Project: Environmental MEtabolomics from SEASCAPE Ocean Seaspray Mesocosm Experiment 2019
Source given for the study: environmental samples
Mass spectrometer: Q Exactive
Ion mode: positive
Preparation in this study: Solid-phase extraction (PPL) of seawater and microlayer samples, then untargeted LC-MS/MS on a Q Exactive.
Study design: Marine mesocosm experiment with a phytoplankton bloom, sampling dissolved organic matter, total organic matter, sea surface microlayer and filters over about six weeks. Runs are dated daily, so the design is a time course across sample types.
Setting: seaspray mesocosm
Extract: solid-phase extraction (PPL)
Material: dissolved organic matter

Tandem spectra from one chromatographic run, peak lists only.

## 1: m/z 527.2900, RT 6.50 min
   mass/charge      intensity
=============================
      526.2905           0.21
      527.2928           1.00

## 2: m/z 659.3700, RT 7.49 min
   mass/charge      intensity
=============================
      658.3691           0.66
      659.3716           1.00

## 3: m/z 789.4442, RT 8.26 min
   mass/charge      intensity
=============================
      789.4442           1.00

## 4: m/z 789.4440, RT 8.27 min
   mass/charge      intensity
=============================
      627.0301           0.01
      789.4443           1.00

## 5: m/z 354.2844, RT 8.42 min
   mass/charge      intensity
=============================
      135.0802           0.75
      142.1224           1.00
      167.0876           0.40
      176.0806           0.40
      190.1238           0.69
      239.2888           0.38
      239.9412           0.39
      242.0934           0.37
      248.0924           0.70
      248.1283           0.63
      262.1086           0.87
      262.1433           0.51
      280.1194           0.45
      290.1383           0.65
      291.1557           0.43
      318.1384           0.55
      322.1273           0.52
      332.2107           0.40
      336.1431           0.86
      336.1790           0.81
      336.2182           0.46
      340.0192           0.38

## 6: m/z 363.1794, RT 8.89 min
   mass/charge      intensity
=============================
      105.0692           0.16
      119.0849           0.15
      145.0999           0.14
      157.1005           0.16
      199.1108           0.18
      229.1212           0.14
      239.1058           0.14
      243.1369           0.21
      257.1164           0.15
      257.1525           0.20
      259.1325           0.15
      271.1303           0.21
      281.1526           0.16
      285.1478           0.21
      299.1338           0.22
      299.1620           0.23
      303.1599           0.22
      317.1382           0.15
      317.1756           0.18
      327.1553           0.20
      345.1689           0.30
      363.1759           1.00

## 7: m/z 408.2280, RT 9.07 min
   mass/charge      intensity
=============================
       93.0693           0.89
      107.0854           0.78
      111.0532           0.67
      123.0798           0.85
      145.1011           0.84
      147.1170           0.81
      151.0745           0.90
      152.0703           0.93
      159.1165           1.00
      161.0961           0.75
      191.1056           0.73
      193.0854           0.77
      214.2598           0.78
      219.1007           0.78
      267.1360           0.93
      391.1725           0.68
      408.2272           0.98

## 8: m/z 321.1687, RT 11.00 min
   mass/charge      intensity
=============================
      111.0801           0.16
      145.1012           0.18
      147.1166           0.14
      149.0958           0.16
      159.1162           0.15
      161.0957           0.21
      173.0960           0.15
      177.0902           0.15
      191.1055           0.18
      201.1278           0.14
      215.1062           0.22
      215.1425           0.18
      219.1012           0.15
      243.1380           0.19
      257.1541           0.31
      261.1118           0.17
      261.1456           0.24
      265.0528           0.17
      275.1621           0.34
      285.1472           0.20
      303.1590           0.31
      321.1668           1.00

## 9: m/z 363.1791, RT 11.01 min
   mass/charge      intensity
=============================
      119.0846           0.14
      145.1001           0.16
      149.0948           0.16
      157.0997           0.14
      163.1102           0.14
      189.0892           0.14
      213.1264           0.14
      229.1214           0.14
      243.1376           0.15
      257.1161           0.13
      257.1523           0.14
      271.1670           0.23
      281.1508           0.15
      285.1476           0.17
      299.1627           0.36
      301.1782           0.14
      303.1570           0.16
      317.1712           0.21
      327.1572           0.20
      344.2387           0.15
      345.1677           0.34
      363.1744           1.00

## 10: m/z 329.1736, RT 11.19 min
   mass/charge      intensity
=============================
      121.0642           0.06
      145.1001           0.06
      156.1009           0.07
      197.1314           0.06
      213.1271           0.06
      223.1472           0.06
      227.1065           0.06
      227.1424           0.06
      241.1215           0.07
      241.1577           0.07
      255.1009           0.06
      255.1368           0.09
      265.1575           0.08
      269.1176           0.06
      269.1534           0.16
      283.1328           0.08
      283.1687           0.14
      287.1641           0.07
      301.1797           0.06
      311.1287           0.06
      311.1633           0.13
      329.1780           1.00

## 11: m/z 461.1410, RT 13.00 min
   mass/charge      intensity
=============================
       81.0696           0.09
      107.0854           0.05
      109.0646           0.09
      109.1007           0.09
      115.0570           0.09
      119.0849           0.08
      121.1006           0.07
      135.0798           0.10
      143.0849           0.06
      145.1004           0.12
      173.0943           0.07
      185.1325           0.08
      187.1112           0.07
      189.0900           0.07
      199.1116           0.08
      205.1218           0.07
      211.0957           0.09
      323.1520           0.05
      389.2488           0.12
      397.1981           0.05
      443.2002           0.05
      461.1362           1.00

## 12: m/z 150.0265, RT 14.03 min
   mass/charge      intensity
=============================
       66.0414           0.01
       94.0366           0.01
      121.0281           0.02
      122.0315           0.12
      150.0268           1.00
